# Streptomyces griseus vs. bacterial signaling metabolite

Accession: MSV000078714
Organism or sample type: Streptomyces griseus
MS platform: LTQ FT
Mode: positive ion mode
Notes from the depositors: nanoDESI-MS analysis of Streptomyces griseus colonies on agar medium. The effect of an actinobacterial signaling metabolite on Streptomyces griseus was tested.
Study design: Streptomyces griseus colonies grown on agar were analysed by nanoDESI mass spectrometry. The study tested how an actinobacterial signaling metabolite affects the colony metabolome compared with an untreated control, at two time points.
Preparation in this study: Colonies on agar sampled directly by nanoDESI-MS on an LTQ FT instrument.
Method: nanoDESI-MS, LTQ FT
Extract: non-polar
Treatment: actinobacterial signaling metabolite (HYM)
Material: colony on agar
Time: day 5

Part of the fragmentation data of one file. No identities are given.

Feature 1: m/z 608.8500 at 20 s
467.237 | 17
468.235 | 4
589.377 | 100
590.354 | 32
591.359 | 11

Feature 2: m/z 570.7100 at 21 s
226.964 | 52
322.241 | 24
339.339 | 31
365.090 | 22
415.084 | 22
427.860 | 52
446.375 | 25
453.084 | 23
523.648 | 30
527.376 | 25
551.208 | 72
552.226 | 100
553.330 | 81
554.322 | 31

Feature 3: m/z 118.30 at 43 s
57.987 | 100
59.029 | 69
72.071 | 10

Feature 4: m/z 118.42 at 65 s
58.022 | 100
59.026 | 73
72.091 | 19
91.036 | 4

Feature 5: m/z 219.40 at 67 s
117.068 | 47
126.003 | 9
133.177 | 30
159.086 | 22
160.995 | 11
173.056 | 13
175.175 | 13
176.087 | 57
177.159 | 38
191.107 | 11
200.143 | 100
201.079 | 91
202.075 | 31
203.105 | 45

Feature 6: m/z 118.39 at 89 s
58.008 | 100
59.029 | 74
72.018 | 25

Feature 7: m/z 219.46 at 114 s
74.103 | 15
117.009 | 38
123.082 | 11
133.143 | 11
159.006 | 28
175.145 | 30
176.106 | 60
189.091 | 8
190.097 | 6
191.170 | 10
200.129 | 100
201.035 | 61
202.082 | 20
203.071 | 60

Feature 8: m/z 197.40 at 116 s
126.149 | 7
138.059 | 13
152.060 | 11
153.997 | 64
155.121 | 16
156.126 | 10
167.058 | 14
168.170 | 100
169.150 | 64
170.182 | 11
179.155 | 23
180.071 | 12
181.086 | 41
182.098 | 11

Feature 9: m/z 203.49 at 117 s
113.035 | 24
136.133 | 4
142.990 | 83
155.059 | 20
156.132 | 4
158.126 | 21
168.052 | 4
174.102 | 7
175.147 | 30
176.180 | 8
184.046 | 9
185.115 | 100
186.095 | 45
187.130 | 12

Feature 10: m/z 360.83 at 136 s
214.110 | 15
240.224 | 100
245.162 | 91
246.002 | 10
272.279 | 7
273.266 | 6
313.181 | 7
316.102 | 9
325.110 | 43
330.274 | 5
338.359 | 6
342.209 | 37
343.177 | 39
354.416 | 10

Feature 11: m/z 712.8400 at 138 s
370.095 | 4
533.231 | 5
565.288 | 11
571.519 | 14
653.336 | 4
667.290 | 35
668.281 | 15
669.325 | 100
670.447 | 32
693.313 | 8
694.230 | 12
695.369 | 11
696.199 | 4

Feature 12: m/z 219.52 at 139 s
117.024 | 100
133.138 | 48
149.045 | 19
159.044 | 28
163.198 | 16
176.188 | 95
177.150 | 35
184.184 | 12
190.095 | 13
191.137 | 10
200.105 | 77
201.087 | 92
202.098 | 14
203.026 | 69

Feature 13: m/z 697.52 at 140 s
355.180 | 24
517.377 | 32
549.375 | 23
550.254 | 18
576.523 | 20
577.328 | 69
578.313 | 38
637.429 | 47
652.315 | 100
653.327 | 48
655.453 | 66
678.398 | 23
679.376 | 48
680.495 | 25

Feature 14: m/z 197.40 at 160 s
138.143 | 10
152.106 | 10
152.986 | 8
154.083 | 100
155.088 | 15
156.079 | 16
168.089 | 78
169.208 | 44
170.195 | 12
178.068 | 7
179.155 | 21
180.119 | 20
181.073 | 42
182.217 | 5

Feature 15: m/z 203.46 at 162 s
73.988 | 34
113.025 | 19
116.100 | 7
119.919 | 9
141.045 | 7
143.126 | 66
154.943 | 17
157.995 | 9
160.037 | 10
174.130 | 7
174.994 | 7
184.232 | 18
185.064 | 100
186.111 | 37

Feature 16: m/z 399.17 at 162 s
250.191 | 15
269.016 | 6
270.077 | 100
271.221 | 12
285.207 | 4
298.123 | 7
380.308 | 26
381.180 | 20
382.138 | 19

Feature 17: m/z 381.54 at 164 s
118.118 | 7
251.014 | 100
252.110 | 11
264.245 | 8
265.180 | 9
267.128 | 7
280.204 | 15
285.244 | 12
336.134 | 14
344.267 | 9
362.217 | 33
363.090 | 38
364.098 | 21
365.125 | 8

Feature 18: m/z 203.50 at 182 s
74.038 | 35
113.033 | 19
142.988 | 58
155.057 | 11
157.042 | 4
158.084 | 17
168.180 | 5
170.184 | 7
175.195 | 8
176.187 | 6
184.100 | 8
185.010 | 100
186.144 | 29
187.138 | 10

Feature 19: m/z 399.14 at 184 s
250.211 | 9
269.156 | 5
270.074 | 100
271.199 | 12
298.199 | 5
380.271 | 32
381.156 | 17
382.139 | 16

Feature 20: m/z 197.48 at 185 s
138.125 | 11
152.146 | 9
153.056 | 5
154.059 | 100
155.173 | 12
156.151 | 13
167.154 | 13
168.159 | 83
169.142 | 49
170.164 | 12
179.138 | 26
180.013 | 16
181.029 | 52
182.171 | 9

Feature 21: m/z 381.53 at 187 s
118.138 | 8
235.172 | 6
249.148 | 5
251.032 | 100
252.053 | 17
253.057 | 7
263.262 | 8
266.326 | 7
267.106 | 17
280.070 | 8
336.080 | 8
362.129 | 34
362.974 | 42
364.206 | 28

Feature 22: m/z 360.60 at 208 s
161.954 | 18
173.995 | 46
214.227 | 36
215.015 | 17
240.163 | 100
241.038 | 69
245.183 | 81
253.073 | 40
254.126 | 9
278.236 | 11
324.050 | 13
324.901 | 30
341.286 | 57
342.269 | 39

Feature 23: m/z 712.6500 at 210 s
370.137 | 16
485.042 | 5
497.134 | 7
533.322 | 5
565.642 | 11
566.549 | 10
571.500 | 5
653.491 | 7
667.340 | 36
668.460 | 14
669.463 | 100
670.467 | 34
693.425 | 8
695.142 | 6

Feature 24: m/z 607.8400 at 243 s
467.273 | 14
589.402 | 100
590.412 | 29

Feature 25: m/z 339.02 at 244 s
118.114 | 7
184.143 | 6
191.131 | 8
192.055 | 4
210.070 | 6
212.194 | 7
226.197 | 6
240.281 | 5
241.140 | 5
254.165 | 4
303.272 | 51
320.242 | 18
321.209 | 100
322.312 | 14

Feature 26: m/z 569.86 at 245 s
368.224 | 65
381.223 | 100
382.403 | 96
383.320 | 93
395.308 | 58
396.309 | 33
409.402 | 23
410.332 | 41
423.307 | 25
506.432 | 34
507.433 | 43
550.449 | 27
551.265 | 99
552.331 | 67

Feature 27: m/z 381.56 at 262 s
251.096 | 100
252.168 | 9
253.125 | 6
263.162 | 10
264.137 | 3
267.148 | 8
336.147 | 4
362.257 | 16
363.212 | 11
364.163 | 21

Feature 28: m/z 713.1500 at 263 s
565.235 | 14
566.172 | 4
571.540 | 9
589.549 | 3
653.111 | 4
667.330 | 34
668.317 | 21
669.384 | 100
670.380 | 37
671.389 | 23
693.370 | 3
694.414 | 8
695.351 | 7
696.497 | 3

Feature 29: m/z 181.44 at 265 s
97.076 | 4
119.001 | 100
120.033 | 7
125.042 | 4
136.133 | 3
137.049 | 9
140.118 | 5
149.044 | 5
153.190 | 5
154.126 | 24
155.113 | 12
163.128 | 13
164.182 | 6
165.129 | 11

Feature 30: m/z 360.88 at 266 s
155.989 | 5
198.004 | 5
212.958 | 17
214.104 | 18
231.051 | 10
240.231 | 91
241.174 | 15
244.203 | 8
245.187 | 38
246.149 | 10
318.259 | 6
325.053 | 100
342.195 | 40
343.274 | 18
